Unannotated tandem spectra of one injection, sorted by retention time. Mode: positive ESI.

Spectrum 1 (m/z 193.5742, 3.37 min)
TOP (over 70%):
182.068
HIGH (30 to 70%):
119.088; 127.025; 135.045; 136.051; 154.035
MID (10 to 30%):
105.040; 105.071; 145.031; 183.072

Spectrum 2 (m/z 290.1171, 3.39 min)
TOP (over 70%):
236.055
MID (10 to 30%):
242.054; 290.118
LOW (up to 10%):
202.108; 233.047; 237.061; 243.057; 262.083; 271.092; 282.095

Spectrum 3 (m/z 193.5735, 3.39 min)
TOP (over 70%):
182.066
HIGH (30 to 70%):
132.095; 133.070; 135.116; 145.028; 155.053; 157.022; 164.051; 173.057; 174.156

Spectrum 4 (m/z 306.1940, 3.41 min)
TOP (over 70%):
132.104
HIGH (30 to 70%):
172.043; 178.160; 188.145; 190.051; 291.113
MID (10 to 30%):
200.143; 201.148; 226.083; 292.121

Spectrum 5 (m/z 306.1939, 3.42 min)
TOP (over 70%):
132.103
HIGH (30 to 70%):
172.038; 188.145; 190.049; 200.146; 254.115
MID (10 to 30%):
96.085; 226.086; 266.118; 291.113

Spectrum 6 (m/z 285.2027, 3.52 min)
TOP (over 70%):
285.203
MID (10 to 30%):
185.071
LOW (up to 10%):
145.104; 156.100; 159.035; 175.116; 185.132; 202.112; 203.140; 213.066

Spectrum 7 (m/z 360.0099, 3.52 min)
TOP (over 70%):
297.148
HIGH (30 to 70%):
251.142; 343.149
MID (10 to 30%):
156.144; 161.063; 185.089; 203.118; 217.087; 219.139; 298.154

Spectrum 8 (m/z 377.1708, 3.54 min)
TOP (over 70%):
234.113
HIGH (30 to 70%):
178.049
MID (10 to 30%):
192.066; 235.116
LOW (up to 10%):
166.049; 179.053

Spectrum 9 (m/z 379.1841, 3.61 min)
TOP (over 70%):
220.097
MID (10 to 30%):
178.050; 234.113
LOW (up to 10%):
166.049; 204.068; 220.063; 221.101; 222.076; 232.059; 235.112

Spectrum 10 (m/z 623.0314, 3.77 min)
TOP (over 70%):
540.006; 623.032
HIGH (30 to 70%):
477.988; 558.017
MID (10 to 30%):
331.953; 393.971; 413.976; 415.973; 455.988; 475.995

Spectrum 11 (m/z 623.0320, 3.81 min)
TOP (over 70%):
540.005; 623.032
HIGH (30 to 70%):
477.988; 558.016
MID (10 to 30%):
393.970; 413.976; 415.972; 455.987; 475.994; 541.009

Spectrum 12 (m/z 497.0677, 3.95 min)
TOP (over 70%):
231.014
HIGH (30 to 70%):
267.062
MID (10 to 30%):
178.062; 232.018
LOW (up to 10%):
125.036; 183.016; 192.061; 198.035; 233.014; 268.062

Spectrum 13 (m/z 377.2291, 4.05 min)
TOP (over 70%):
377.228
MID (10 to 30%):
315.155; 361.165; 375.180
LOW (up to 10%):
119.087; 149.140; 183.115; 187.108; 201.129; 202.106

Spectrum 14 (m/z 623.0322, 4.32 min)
TOP (over 70%):
540.007; 623.032
HIGH (30 to 70%):
477.989
MID (10 to 30%):
393.970; 413.976; 415.972; 455.985; 475.992; 541.008; 558.016

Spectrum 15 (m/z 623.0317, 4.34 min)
TOP (over 70%):
540.005; 623.031
HIGH (30 to 70%):
477.989; 558.017
MID (10 to 30%):
393.970; 413.976; 415.971; 455.988; 475.993; 541.009

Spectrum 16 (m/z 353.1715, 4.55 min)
TOP (over 70%):
353.171
MID (10 to 30%):
159.116; 189.126; 269.187; 287.202
LOW (up to 10%):
107.086; 135.080; 135.117; 171.115; 259.201

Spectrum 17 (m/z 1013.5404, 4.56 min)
TOP (over 70%):
353.171
HIGH (30 to 70%):
355.186
MID (10 to 30%):
353.226; 354.175
LOW (up to 10%):
147.044; 337.172; 351.211; 356.186; 357.169; 371.187

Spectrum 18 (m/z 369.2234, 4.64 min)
TOP (over 70%):
281.136
HIGH (30 to 70%):
207.100; 229.060
MID (10 to 30%):
174.137; 187.077; 195.104; 225.115; 257.058; 282.136; 335.217

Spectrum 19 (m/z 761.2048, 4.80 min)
TOP (over 70%):
178.062
HIGH (30 to 70%):
231.014; 251.066
MID (10 to 30%):
179.067; 263.101; 531.197; 668.255
LOW (up to 10%):
205.061; 232.019; 262.091

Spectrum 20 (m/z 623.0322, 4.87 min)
TOP (over 70%):
540.005; 623.031
HIGH (30 to 70%):
477.989; 558.016
MID (10 to 30%):
393.970; 413.977; 415.972; 455.986; 475.994; 541.009

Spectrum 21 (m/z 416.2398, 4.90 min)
TOP (over 70%):
416.241
LOW (up to 10%):
107.086; 119.085; 133.101; 161.133; 171.119; 187.150; 201.133; 373.196; 397.309

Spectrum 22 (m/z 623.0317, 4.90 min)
TOP (over 70%):
540.006; 623.033
HIGH (30 to 70%):
477.989; 558.015
MID (10 to 30%):
393.970; 413.979; 415.972; 455.987; 475.994; 541.011

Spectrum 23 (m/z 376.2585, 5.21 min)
TOP (over 70%):
376.258
HIGH (30 to 70%):
292.201; 302.186
MID (10 to 30%):
209.128; 275.175; 293.186
LOW (up to 10%):
208.145; 218.129; 219.115; 303.190

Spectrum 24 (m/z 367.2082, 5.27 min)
TOP (over 70%):
207.099
MID (10 to 30%):
221.115; 224.128
LOW (up to 10%):
170.119; 205.120; 208.103; 233.113; 242.139; 279.121; 333.203

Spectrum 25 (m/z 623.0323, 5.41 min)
TOP (over 70%):
540.005; 623.031
HIGH (30 to 70%):
477.988; 558.015
MID (10 to 30%):
331.954; 393.971; 413.977; 415.972; 455.988; 475.993

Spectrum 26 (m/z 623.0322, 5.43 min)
TOP (over 70%):
540.005; 623.031
HIGH (30 to 70%):
477.988; 558.017
MID (10 to 30%):
393.970; 413.976; 415.971; 455.987; 475.993; 541.010

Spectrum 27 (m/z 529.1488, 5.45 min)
TOP (over 70%):
457.127; 485.122; 529.148
HIGH (30 to 70%):
413.101; 511.138
MID (10 to 30%):
439.116; 458.131; 467.111; 469.127; 486.127

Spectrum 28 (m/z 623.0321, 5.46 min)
TOP (over 70%):
540.006; 623.032
HIGH (30 to 70%):
477.990; 558.016
MID (10 to 30%):
393.969; 413.977; 415.973; 455.985; 475.992; 541.010

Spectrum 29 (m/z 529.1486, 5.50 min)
TOP (over 70%):
457.126; 485.121; 529.150
HIGH (30 to 70%):
236.148; 413.102; 486.126
MID (10 to 30%):
402.251; 433.101; 467.111; 487.133

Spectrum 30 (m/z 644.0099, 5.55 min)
TOP (over 70%):
331.186; 333.205
HIGH (30 to 70%):
335.219
MID (10 to 30%):
171.116; 318.299; 332.190
LOW (up to 10%):
175.158; 228.035; 249.144; 336.222

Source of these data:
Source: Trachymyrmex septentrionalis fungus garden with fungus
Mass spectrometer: maXis
Study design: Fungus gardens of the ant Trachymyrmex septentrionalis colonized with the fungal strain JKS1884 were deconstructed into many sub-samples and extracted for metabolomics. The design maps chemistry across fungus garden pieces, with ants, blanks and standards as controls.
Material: fungus garden
Extract: dichloromethane-methanol 2:1
Strain: JKS1884
Method: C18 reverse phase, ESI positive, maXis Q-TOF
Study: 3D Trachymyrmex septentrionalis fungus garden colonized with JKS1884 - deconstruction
